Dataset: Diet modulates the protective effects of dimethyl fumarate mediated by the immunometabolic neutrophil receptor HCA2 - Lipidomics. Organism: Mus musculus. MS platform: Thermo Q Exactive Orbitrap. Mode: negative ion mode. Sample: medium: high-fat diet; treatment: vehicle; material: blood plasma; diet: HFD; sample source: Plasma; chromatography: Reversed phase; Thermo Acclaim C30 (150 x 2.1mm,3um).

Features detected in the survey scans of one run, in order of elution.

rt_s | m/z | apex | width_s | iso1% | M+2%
495 | 927.524 | 7.0e5 | 12 | 51 | -
495 | 888.502 | 5.7e5 | 12 | 64 | -
495 | 909.551 | 4.7e5 | 9 | - | -
495 | 784.551 | 4.4e5 | 15 | 50 | -
495 | 804.519 | 3.4e5 | 16 | 65 | -
495 | 808.514 | 3.1e5 | 15 | 57 | -
495 | 995.510 | 2.6e5 | 16 | - | -
495 | 1122.708 | 1.4e5 | 12 | - | -
495 | 778.541 | 1.0e5 | 12 | - | -
498 | 728.525 | 7.3e5 | 12 | 45 | -
498 | 1004.508 | 7.1e5 | 9 | - | -
498 | 860.581 | 3.8e5 | 12 | - | -
498 | 1072.495 | 3.5e5 | 9 | - | -
498 | 1582.104 | 2.9e5 | 9 | - | -
498 | 1719.084 | 2.0e5 | 23 | - | -
498 | 844.571 | 1.7e5 | 15 | - | -
498 | 1786.073 | 1.4e5 | 47 | - | -
498 | 1761.066 | 1.2e5 | 25 | - | -
501 | 1054.524 | 6.6e5 | 16 | 56 | -
501 | 789.590 | 6.4e5 | 17 | - | -
501 | 1674.093 | 5.7e5 | 12 | 90 | -
501 | 810.566 | 4.2e5 | 13 | - | -
501 | 988.545 | 3.9e5 | 30 | - | -
501 | 1701.111 | 3.6e5 | 9 | - | -
501 | 1743.084 | 3.4e5 | 9 | - | -
501 | 918.600 | 2.5e5 | 17 | - | -
504 | 1634.126 | 7.5e5 | 17 | 85 | 37
504 | 1792.093 | 7.4e5 | 21 | 122 | 86
504 | 770.511 | 4.2e5 | 13 | - | -
504 | 1503.109 | 3.5e5 | 14 | - | -
504 | 2597.645 | 2.8e5 | 17 | 164 | 103
504 | 1595.108 | 2.0e5 | 12 | - | -
504 | 1862.087 | 1.9e5 | 17 | - | -
504 | 1571.108 | 1.6e5 | 20 | 71 | -
504 | 1570.103 | 1.0e5 | 20 | - | -
507 | 2532.665 | 7.7e5 | 14 | 48 | 23
507 | 2529.658 | 7.2e5 | 14 | 170 | -
507 | 932.565 | 4.1e5 | 30 | 51 | -
507 | 867.549 | 3.9e5 | 24 | 48 | -
507 | 791.598 | 3.8e5 | 17 | - | -
507 | 2438.674 | 3.3e5 | 17 | 80 | 76
507 | 1530.129 | 3.1e5 | 11 | - | -
507 | 780.519 | 2.5e5 | 14 | - | -
507 | 1620.124 | 2.1e5 | 30 | - | -
507 | 602.483 | 2.0e5 | 41 | - | -
511 | 1518.120 | 6.7e5 | 14 | 90 | -
511 | 760.558 | 6.7e5 | 11 | - | -
511 | 1689.098 | 6.5e5 | 21 | 121 | 64
511 | 2384.688 | 5.9e5 | 14 | 106 | 91
511 | 2495.649 | 5.6e5 | 14 | 76 | 43
511 | 688.494 | 5.6e5 | 14 | - | -
511 | 737.537 | 3.6e5 | 14 | - | -
511 | 1757.084 | 1.8e5 | 20 | - | -
511 | 2667.635 | 1.7e5 | 17 | - | -
511 | 2563.640 | 1.6e5 | 17 | 105 | -
511 | 1505.118 | 1.1e5 | 24 | - | -
514 | 2487.680 | 5.6e5 | 21 | 135 | 97
514 | 890.592 | 5.5e5 | 24 | 50 | -
514 | 904.603 | 2.6e5 | 25 | - | -
514 | 821.576 | 2.0e5 | 11 | - | -
514 | 2555.675 | 1.9e5 | 21 | 247 | -
518 | 1708.153 | 6.6e5 | 14 | - | -
518 | 1818.107 | 2.6e5 | 21 | 146 | -
518 | 1715.111 | 2.4e5 | 21 | - | -
518 | 920.605 | 1.7e5 | 24 | - | -
518 | 893.569 | 1.2e5 | 27 | - | -
521 | 1012.551 | 7.6e5 | 14 | - | -
521 | 838.557 | 5.5e5 | 17 | - | -
521 | 771.519 | 3.5e5 | 24 | - | -
528 | 1556.150 | 6.6e5 | 18 | - | -
528 | 2414.687 | 5.1e5 | 18 | - | -
528 | 2526.643 | 4.7e5 | 21 | - | -
528 | 1529.129 | 4.2e5 | 21 | 95 | -
528 | 1599.100 | 4.0e5 | 14 | - | -
528 | 1744.097 | 3.9e5 | 18 | 140 | -
528 | 1604.088 | 3.2e5 | 10 | - | -
532 | 746.514 | 6.0e5 | 18 | - | -
532 | 1624.143 | 5.9e5 | 21 | - | -
532 | 1547.084 | 4.6e5 | 18 | - | -
532 | 2405.691 | 4.6e5 | 21 | - | -
532 | 265.859 | 3.3e5 | 11 | - | -
532 | 765.522 | 3.1e5 | 14 | - | -
532 | 1601.099 | 2.5e5 | 14 | - | -
536 | 869.555 | 5.6e5 | 14 | - | -
536 | 843.547 | 5.1e5 | 18 | - | -
536 | 908.563 | 3.8e5 | 14 | - | -
539 | 808.534 | 3.9e5 | 20 | - | -
539 | 2334.688 | 2.4e5 | 16 | - | -
542 | 2435.670 | 5.6e5 | 31 | - | -
542 | 2365.677 | 5.6e5 | 35 | 159 | -
542 | 789.592 | 5.5e5 | 12 | - | -
542 | 2409.654 | 3.1e5 | 21 | - | -
545 | 279.233 | 6.5e5 | 14 | - | -
548 | 257.748 | 7.3e5 | 14 | - | -
548 | 557.457 | 7.2e5 | 17 | - | -
548 | 792.528 | 6.8e5 | 24 | - | -
548 | 257.525 | 6.8e5 | 14 | - | -
548 | 819.549 | 6.1e5 | 24 | 49 | -
548 | 794.531 | 5.2e5 | 17 | 58 | -
548 | 884.565 | 4.4e5 | 17 | - | -
548 | 1604.142 | 4.3e5 | 17 | 102 | -
548 | 2332.680 | 4.0e5 | 31 | 73 | -
548 | 1508.149 | 3.9e5 | 14 | - | -
548 | 1577.116 | 3.2e5 | 21 | 80 | -
548 | 1552.098 | 2.5e5 | 21 | - | -
552 | 343.995 | 7.9e5 | 58 | - | -
552 | 293.176 | 4.5e5 | 34 | - | -
552 | 810.529 | 2.9e5 | 28 | - | -
552 | 260.527 | 2.6e5 | 14 | - | -
556 | 872.602 | 7.1e5 | 19 | 52 | -
556 | 828.511 | 6.7e5 | 15 | - | -
556 | 881.602 | 3.8e5 | 15 | - | -
556 | 769.502 | 2.2e5 | 15 | - | -
556 | 1477.860 | 2.1e5 | 18 | - | -
560 | 2463.701 | 4.4e5 | 13 | - | -
560 | 2506.685 | 4.3e5 | 13 | - | -
560 | 1696.094 | 2.8e5 | 27 | 104 | -
560 | 554.516 | 2.1e5 | 13 | - | -
563 | 1722.111 | 7.1e5 | 13 | 103 | 58
563 | 1748.127 | 5.4e5 | 13 | - | -
563 | 361.163 | 5.3e5 | 18 | - | -
563 | 904.610 | 4.7e5 | 14 | - | -
563 | 818.545 | 2.7e5 | 18 | - | -
567 | 834.527 | 5.5e5 | 24 | - | -
567 | 701.559 | 2.8e5 | 21 | - | -
567 | 1476.858 | 2.4e5 | 21 | - | -
570 | 1679.129 | 6.3e5 | 24 | - | -
570 | 1623.149 | 5.9e5 | 10 | 121 | -
570 | 934.582 | 4.6e5 | 37 | - | -
570 | 1572.099 | 3.9e5 | 10 | - | -
570 | 1056.541 | 2.1e5 | 40 | - | -
573 | 2481.729 | 6.4e5 | 11 | 59 | -
573 | 2444.724 | 6.2e5 | 25 | - | -
573 | 1604.172 | 5.6e5 | 15 | - | -
573 | 1704.140 | 5.0e5 | 38 | 95 | -
573 | 1648.154 | 3.9e5 | 31 | 154 | -
573 | 2512.708 | 2.6e5 | 21 | - | -
573 | 2488.700 | 2.4e5 | 32 | 148 | -
573 | 1598.137 | 2.1e5 | 17 | - | -
573 | 2485.694 | 2.1e5 | 19 | - | -
573 | 1798.134 | 2.0e5 | 21 | - | -
577 | 2469.724 | 7.4e5 | 15 | 73 | 64
577 | 896.601 | 6.7e5 | 15 | 55 | -
577 | 2524.702 | 6.7e5 | 19 | 156 | -
577 | 2569.679 | 6.3e5 | 19 | - | -
577 | 842.547 | 5.9e5 | 25 | - | -
577 | 2421.718 | 5.7e5 | 15 | 104 | 97
577 | 2467.721 | 4.3e5 | 19 | - | -
577 | 2553.691 | 3.9e5 | 19 | 60 | -
577 | 2450.688 | 3.0e5 | 21 | 156 | -
577 | 2454.702 | 2.6e5 | 19 | - | -
577 | 793.501 | 2.5e5 | 19 | - | -
577 | 2461.701 | 2.4e5 | 29 | - | -
577 | 1667.115 | 2.4e5 | 21 | 113 | -
577 | 869.568 | 2.1e5 | 25 | - | -
577 | 2536.694 | 1.7e5 | 15 | 159 | -
581 | 2601.650 | 7.9e5 | 15 | 131 | -
581 | 2530.685 | 3.4e5 | 21 | 57 | -
581 | 1829.102 | 3.3e5 | 18 | 101 | 61
581 | 2540.692 | 3.0e5 | 18 | 117 | -
581 | 2544.682 | 2.7e5 | 15 | 139 | -
581 | 730.541 | 2.4e5 | 15 | - | -
581 | 967.553 | 2.2e5 | 21 | - | -
581 | 2494.729 | 2.2e5 | 21 | - | -
581 | 2565.679 | 2.0e5 | 18 | - | -
581 | 2519.671 | 1.4e5 | 34 | - | -
584 | 1737.112 | 5.6e5 | 18 | 84 | 41
584 | 1631.197 | 3.6e5 | 15 | 85 | -
584 | 1862.072 | 3.2e5 | 15 | 117 | -
584 | 1789.136 | 2.8e5 | 14 | - | -
584 | 2614.664 | 2.8e5 | 18 | - | -
584 | 2572.690 | 2.5e5 | 21 | - | -
584 | 2629.672 | 2.4e5 | 14 | - | -
584 | 2560.676 | 2.1e5 | 18 | 70 | -
584 | 1711.100 | 1.5e5 | 37 | - | -
588 | 756.519 | 6.4e5 | 14 | 50 | -
588 | 988.552 | 6.3e5 | 40 | - | -
588 | 1787.132 | 4.9e5 | 14 | - | -
588 | 1731.153 | 3.4e5 | 27 | 62 | -
588 | 736.551 | 3.4e5 | 13 | - | -
588 | 892.611 | 3.3e5 | 18 | - | -
588 | 1683.137 | 3.3e5 | 13 | - | -
588 | 814.501 | 3.2e5 | 14 | - | -
588 | 1089.514 | 3.2e5 | 13 | 69 | -
588 | 1755.164 | 3.0e5 | 21 | - | -
588 | 1805.100 | 2.1e5 | 10 | - | -
588 | 900.569 | 1.9e5 | 13 | - | -
591 | 824.546 | 5.2e5 | 12 | 46 | -
591 | 1692.181 | 4.0e5 | 12 | - | -
591 | 1625.156 | 3.1e5 | 12 | - | -
591 | 1657.133 | 2.8e5 | 16 | 101 | -
591 | 1748.113 | 2.4e5 | 12 | 154 | -
591 | 808.551 | 2.2e5 | 12 | - | -
591 | 783.537 | 2.0e5 | 13 | - | -
591 | 871.549 | 1.4e5 | 19 | - | -
591 | 1751.119 | 1.4e5 | 12 | - | -
591 | 1745.167 | 1.3e5 | 19 | - | -
591 | 1786.139 | 1.3e5 | 12 | - | -
591 | 1818.103 | 1.2e5 | 12 | - | -
591 | 1057.543 | 1.0e5 | 15 | - | -
